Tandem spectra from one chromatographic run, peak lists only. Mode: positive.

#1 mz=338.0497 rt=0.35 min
71.0381 = 19
73.0350 = 4
88.0636 = 20
90.0618 = 4
105.0890 = 4
177.0428 = 91
179.0396 = 100
196.0649 = 2
230.0473 = 2
232.0421 = 7
283.0476 = 4
285.0447 = 14
338.0482 = 3

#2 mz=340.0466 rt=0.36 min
71.0385 = 12
73.0349 = 7
88.0635 = 12
90.0604 = 5
105.0897 = 3
177.0432 = 37
179.0401 = 100
181.0370 = 31
196.0655 = 3
232.0430 = 6
234.0399 = 5
285.0469 = 6
287.0427 = 10

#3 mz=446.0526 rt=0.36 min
71.0392 = 4
88.0623 = 9
89.0598 = 2
90.0644 = 4
105.0872 = 3
141.0660 = 4
177.0421 = 60
179.0391 = 100
181.0375 = 23
194.0706 = 5
196.0586 = 2
196.0672 = 8
230.0477 = 3
230.0541 = 3
232.0453 = 27
234.0436 = 14
283.0510 = 15
285.0464 = 70
287.0428 = 52
336.0502 = 11
338.0513 = 37
339.0554 = 2
340.0276 = 7
340.0506 = 50
391.0566 = 5
428.8885 = 4
429.2691 = 10
444.0362 = 3

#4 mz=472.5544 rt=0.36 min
133.0857 = 24
198.1023 = 11
203.0457 = 23
256.8182 = 65
258.8177 = 46
364.8265 = 55
366.7187 = 31
366.8349 = 31
455.2463 = 100

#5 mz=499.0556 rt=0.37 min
80.9467 = 22
82.9440 = 20
104.9931 = 29
135.0022 = 100
138.9078 = 17
186.9936 = 53
198.8626 = 93
200.8582 = 65
203.0504 = 71
212.8441 = 28
217.0861 = 14
244.9564 = 15
253.0219 = 23
258.8272 = 16
260.8121 = 8
261.1233 = 31
268.9912 = 76
269.0064 = 24
274.9701 = 16
276.9567 = 20
299.0111 = 29
318.7803 = 74
318.9718 = 17
320.9303 = 26
334.9152 = 44
335.1234 = 98
338.0426 = 45
390.6945 = 29
390.7042 = 48
392.9000 = 19
416.9078 = 30
438.9651 = 41
441.7106 = 41
490.2670 = 54
499.0508 = 49

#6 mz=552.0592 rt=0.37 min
104.9917 = 14
189.0534 = 6
203.0546 = 100
244.9561 = 98
245.9536 = 15
246.9529 = 15
247.9530 = 22
254.8070 = 7
256.8296 = 22
268.9988 = 38
270.0090 = 61
274.8017 = 15
316.7763 = 25
318.9731 = 8
330.0193 = 8
370.7378 = 67
371.1034 = 27
390.6907 = 78
469.9101 = 70
494.1261 = 10
498.8307 = 10

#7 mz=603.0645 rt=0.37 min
80.9467 = 5
135.0011 = 54
173.0196 = 5
196.8609 = 10
217.0019 = 16
244.9496 = 14
244.9663 = 5
254.8216 = 6
262.9851 = 15
269.0016 = 24
274.9507 = 11
274.9643 = 10
296.8449 = 7
299.0101 = 100
299.0960 = 7
306.9520 = 8
308.9031 = 5
312.7887 = 7
314.7787 = 11
316.7826 = 9
320.9523 = 5
322.9352 = 17
344.9832 = 30
352.8906 = 6
368.8123 = 6
378.8362 = 8
388.6960 = 6
422.8168 = 13
438.8070 = 6
438.9734 = 78
484.7445 = 11
484.8243 = 7
494.8464 = 9
496.8358 = 27
520.9451 = 23
520.9707 = 56

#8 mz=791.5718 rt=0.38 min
80.9550 = 7
112.8963 = 39
136.9402 = 21
254.8543 = 4
260.9195 = 38
262.9232 = 15
270.7905 = 26
272.7956 = 39
276.9070 = 26
294.8434 = 13
299.0112 = 36
448.6654 = 17
452.7748 = 42
486.6891 = 11
506.6168 = 12
522.5930 = 47
622.5450 = 26
632.6961 = 13
685.5975 = 7
736.4592 = 42
736.6009 = 21
738.4385 = 73
738.4628 = 100
738.4963 = 7
738.5875 = 21

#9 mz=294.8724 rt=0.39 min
96.9178 = 10
112.8907 = 20
114.8874 = 100
136.9334 = 13
138.9313 = 7
212.8246 = 4
212.8545 = 2
212.9607 = 3
218.9258 = 3
234.9518 = 2
236.8692 = 5

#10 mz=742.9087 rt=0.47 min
136.9402 = 20
202.9690 = 3
218.9430 = 23
234.9176 = 10
236.9146 = 2
284.9719 = 10
292.8740 = 2
300.9460 = 54
316.9211 = 44
332.8933 = 5
366.9753 = 2
382.9507 = 12
398.9246 = 19
414.8976 = 5
416.8923 = 2
464.9526 = 34
480.9237 = 45
496.8963 = 9
512.8771 = 4
514.8657 = 2
546.9561 = 12
562.7609 = 1
562.9294 = 67
578.9041 = 34
594.8641 = 2
610.8403 = 2
644.7687 = 2
644.9333 = 23
660.9031 = 5
694.8724 = 2
742.9033 = 100

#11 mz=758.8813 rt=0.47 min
136.9403 = 18
218.9437 = 30
234.9175 = 15
284.9740 = 5
300.9471 = 41
316.9209 = 66
332.8958 = 7
382.9503 = 8
398.9214 = 25
414.8987 = 11
464.9541 = 13
480.9281 = 59
496.9027 = 31
512.8672 = 2
562.9283 = 30
578.9025 = 72
594.8786 = 23
660.7577 = 2
660.9023 = 37
676.8768 = 4
758.8826 = 100

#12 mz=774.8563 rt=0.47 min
136.9405 = 16
218.9422 = 24
234.9165 = 25
300.9463 = 27
316.9203 = 85
332.8937 = 21
382.9413 = 2
398.9243 = 23
414.8975 = 23
480.9256 = 34
496.8997 = 69
512.8761 = 15
578.8998 = 50
594.8767 = 69
610.8530 = 10
676.8782 = 34
692.8577 = 3
774.8567 = 100

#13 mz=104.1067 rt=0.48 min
56.0509 = 1
58.0669 = 26
59.0743 = 3
60.0825 = 35
104.1086 = 100

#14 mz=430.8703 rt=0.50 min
136.9396 = 86
234.9163 = 100
332.8931 = 72
430.8685 = 13

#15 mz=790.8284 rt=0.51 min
105.0706 = 10
121.0625 = 8
136.9389 = 20
218.9444 = 18
234.9181 = 26
267.1226 = 6
300.9511 = 7
316.9208 = 100
332.8893 = 35
336.8496 = 6
354.8795 = 14
387.1809 = 53
388.1777 = 13
398.9154 = 4
404.2032 = 24
404.2310 = 8
414.8929 = 60
430.8722 = 5
468.8311 = 13
480.9256 = 6
496.9007 = 55
512.8672 = 41
528.8708 = 9
594.8453 = 18
594.8753 = 75
610.8383 = 70
610.8634 = 24
610.8926 = 6
632.7474 = 17
692.8427 = 49
692.9990 = 4
730.6946 = 7
730.7720 = 9
730.7938 = 7
730.8222 = 18
790.8260 = 47

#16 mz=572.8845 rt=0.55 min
136.9415 = 6
176.8716 = 7
178.8735 = 2
294.9158 = 5
294.9393 = 36
325.1136 = 6
376.9377 = 17
392.9045 = 100
409.1631 = 30
414.8569 = 3
425.1392 = 10
432.7567 = 7
453.1521 = 11
491.0201 = 7
513.1720 = 15
555.3973 = 4
572.8862 = 22

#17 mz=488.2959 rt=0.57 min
73.0778 = 1
74.0983 = 21
100.1099 = 1
102.1291 = 20
119.0837 = 4
135.0779 = 3
250.1818 = 1
261.1076 = 1
327.2551 = 1
415.2121 = 10
486.7549 = 3
488.2991 = 100

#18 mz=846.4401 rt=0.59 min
119.0861 = 14
135.0809 = 4
281.1389 = 9
295.1182 = 2
397.2018 = 2
415.2102 = 100
432.2370 = 40
846.4380 = 16

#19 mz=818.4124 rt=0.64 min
119.0856 = 13
135.0801 = 3
267.1230 = 2
281.1382 = 6
387.1798 = 27
404.2043 = 17
415.2106 = 100
432.2372 = 52
818.4095 = 24

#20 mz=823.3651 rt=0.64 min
409.1609 = 27
437.1922 = 100
453.1654 = 5
823.3648 = 27

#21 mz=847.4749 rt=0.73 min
119.0856 = 18
120.0889 = 5
135.0803 = 5
281.1378 = 8
282.1415 = 4
295.1167 = 2
415.2101 = 100
416.2142 = 97
432.2368 = 42
433.2409 = 42

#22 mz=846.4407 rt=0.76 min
119.0857 = 12
135.0805 = 4
281.1383 = 7
415.2090 = 100
432.2358 = 33
846.4370 = 12

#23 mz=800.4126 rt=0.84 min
119.0852 = 10
135.0801 = 2
281.1368 = 6
313.1191 = 12
369.1819 = 50
386.2082 = 28
415.2094 = 100
432.2378 = 32
800.4160 = 18

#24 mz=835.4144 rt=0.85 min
287.1456 = 3
420.2108 = 2
421.2179 = 100
437.1926 = 25
835.4194 = 47

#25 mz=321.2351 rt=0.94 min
98.9774 = 6
119.0617 = 5
157.0277 = 6
195.0951 = 22
200.9748 = 33
201.1230 = 7
218.9833 = 9
265.1089 = 100
270.1037 = 5
303.2361 = 25

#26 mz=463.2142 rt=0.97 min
59.0634 = 15
59.0768 = 2
223.0612 = 1
365.1240 = 4
381.1093 = 20
400.8746 = 1
403.2158 = 9
418.2164 = 1
419.1535 = 1
422.1567 = 2
422.1775 = 13
428.3209 = 1
430.0957 = 2
446.1017 = 2
446.1241 = 1
446.3358 = 1
463.2097 = 100

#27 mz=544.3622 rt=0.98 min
88.0787 = 1
88.1135 = 29
119.0878 = 1
327.2512 = 1
355.2836 = 2
383.3026 = 1
383.3196 = 1
422.1226 = 1
438.1992 = 3
439.2353 = 1
440.1371 = 1
457.2974 = 1
469.0980 = 1
471.1173 = 3
484.1002 = 1
484.1218 = 6
484.1609 = 1
487.1056 = 1
488.1081 = 3
527.1463 = 1
527.1830 = 4
542.6270 = 1
544.3616 = 100

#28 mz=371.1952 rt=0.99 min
57.0689 = 3
59.0628 = 100
85.0633 = 3
119.0878 = 8
133.0644 = 5
134.0680 = 2
145.0999 = 5
157.0999 = 10
159.1187 = 10
175.0149 = 31
185.1328 = 23
203.1404 = 3
221.1580 = 6
231.0759 = 11
249.1841 = 2
259.0717 = 9
259.0810 = 2
261.1718 = 3
268.2639 = 28
315.1363 = 27
353.1870 = 4
354.1836 = 10
354.2234 = 7
354.2739 = 3
371.1980 = 75

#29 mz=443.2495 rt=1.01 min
59.0626 = 54
59.0871 = 2
71.0867 = 4
100.1154 = 2
101.1088 = 2
119.0853 = 10
120.0938 = 3
127.1516 = 4
135.0796 = 3
147.1164 = 9
155.0167 = 7
177.1274 = 3
187.1115 = 3
228.0697 = 2
236.9487 = 2
272.0571 = 20
278.9543 = 3
305.2299 = 3
322.9897 = 8
323.1871 = 12
323.2257 = 6
338.9442 = 2
339.0080 = 25
354.9490 = 2
357.0154 = 4
360.9623 = 2
382.2068 = 16
383.1482 = 4
383.2186 = 15
389.3363 = 3
390.3165 = 1
398.2002 = 4
426.1940 = 7
426.2307 = 3
426.2598 = 3
443.2540 = 100

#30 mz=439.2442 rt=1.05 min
88.1139 = 10
111.0439 = 4
119.0848 = 100
129.0577 = 7
133.0634 = 20
133.0850 = 4
134.0940 = 6
214.9550 = 19
219.1750 = 4
239.1487 = 10
240.1526 = 14
256.8932 = 3
256.9680 = 24
258.9521 = 6
258.9746 = 8
261.1142 = 46
263.1219 = 9
274.9698 = 9
305.1651 = 4
305.1777 = 9
318.9874 = 8
319.0819 = 4
334.9131 = 7
359.3271 = 5
360.9341 = 5
378.9494 = 8
379.0085 = 4
385.2976 = 13
386.3340 = 10
387.3165 = 17
404.3292 = 14
404.3469 = 6
421.3697 = 7
422.2727 = 6
422.3524 = 19
439.2498 = 81

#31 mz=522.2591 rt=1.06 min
105.0704 = 4
260.9933 = 5
265.1066 = 3
337.0228 = 11
385.1595 = 2
393.0855 = 41
449.1484 = 100
466.1782 = 3
505.2191 = 27

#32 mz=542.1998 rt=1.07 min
177.1131 = 2
230.2474 = 100
327.2014 = 5
337.0269 = 5
413.0533 = 10
460.3629 = 2
469.1187 = 51
501.1172 = 3
524.1014 = 2
525.1796 = 100
525.2444 = 5
542.2064 = 33

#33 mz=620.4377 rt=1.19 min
88.1138 = 24
89.0616 = 3
133.0834 = 16
147.0806 = 5
149.0961 = 7
177.1178 = 6
221.1425 = 6
233.1835 = 21
277.2199 = 17
491.2946 = 9
525.2178 = 10
560.1631 = 3
602.1675 = 14
603.4033 = 100

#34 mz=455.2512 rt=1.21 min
59.0621 = 84
59.0846 = 2
119.0863 = 16
228.1933 = 2
228.2082 = 2
334.9612 = 3
395.1472 = 7
397.1901 = 4
414.2906 = 3
455.2558 = 100

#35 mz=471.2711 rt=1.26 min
59.0620 = 6
74.0984 = 5
88.1104 = 11
102.1264 = 3
119.0846 = 61
348.9954 = 4
351.2126 = 5
370.2115 = 7
381.8685 = 11
392.8938 = 2
398.1989 = 6
411.1366 = 7
411.2818 = 8
417.3655 = 4
418.3213 = 8
418.3464 = 8
430.1428 = 8
436.3500 = 8
453.1783 = 4
454.1327 = 2
454.3455 = 14
454.3794 = 16
471.2687 = 100

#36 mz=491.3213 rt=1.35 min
86.0981 = 1
104.1085 = 2
125.0027 = 1
166.0627 = 2
175.1314 = 1
184.0724 = 13
310.8951 = 5
371.2360 = 1
377.3166 = 1
430.3008 = 1
430.9451 = 1
431.1685 = 6
431.2397 = 1
431.2603 = 2
432.1545 = 1
474.1112 = 1
482.8524 = 1
491.3224 = 100

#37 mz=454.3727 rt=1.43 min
57.0783 = 1
71.0909 = 1
89.0600 = 9
121.1024 = 2
133.0874 = 13
177.1178 = 7
195.1258 = 5
239.1507 = 5
283.1737 = 41
413.2606 = 15
437.3435 = 47
454.3687 = 100

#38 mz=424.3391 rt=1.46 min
55.0573 = 1
85.0303 = 6
91.0551 = 1
133.0837 = 2
149.0286 = 1
151.0964 = 2
239.1497 = 25
277.2177 = 1
282.1411 = 12
323.1658 = 3
328.1808 = 1
364.1330 = 4
389.2902 = 7
407.3341 = 14
424.3393 = 100

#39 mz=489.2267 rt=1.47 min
59.0632 = 21
77.0402 = 4
105.0667 = 16
119.0455 = 2
119.0852 = 38
120.0870 = 12
135.0795 = 7
136.0862 = 16
295.1147 = 8
369.1725 = 3
383.1472 = 6
388.2180 = 9
392.3432 = 6
415.2047 = 20
416.1923 = 16
416.2161 = 51
429.1527 = 25
472.2669 = 19
472.2842 = 24
472.3397 = 17
489.2266 = 100

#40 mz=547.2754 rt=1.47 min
59.0638 = 58
89.0587 = 16
119.0836 = 22
121.0639 = 5
133.0857 = 32
134.0921 = 4
165.0830 = 9
177.1154 = 10
178.1247 = 5
209.1202 = 3
247.1990 = 3
247.2101 = 20
248.2030 = 17
292.2268 = 9
383.1428 = 55
403.2352 = 4
404.2354 = 33
424.3058 = 4
425.1289 = 11
425.1485 = 7
427.1420 = 11
427.1625 = 11
443.0972 = 11
487.1730 = 12
530.3700 = 100

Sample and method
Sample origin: Homo sapiens
Material: subretinal fluid
Clinical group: control
Study: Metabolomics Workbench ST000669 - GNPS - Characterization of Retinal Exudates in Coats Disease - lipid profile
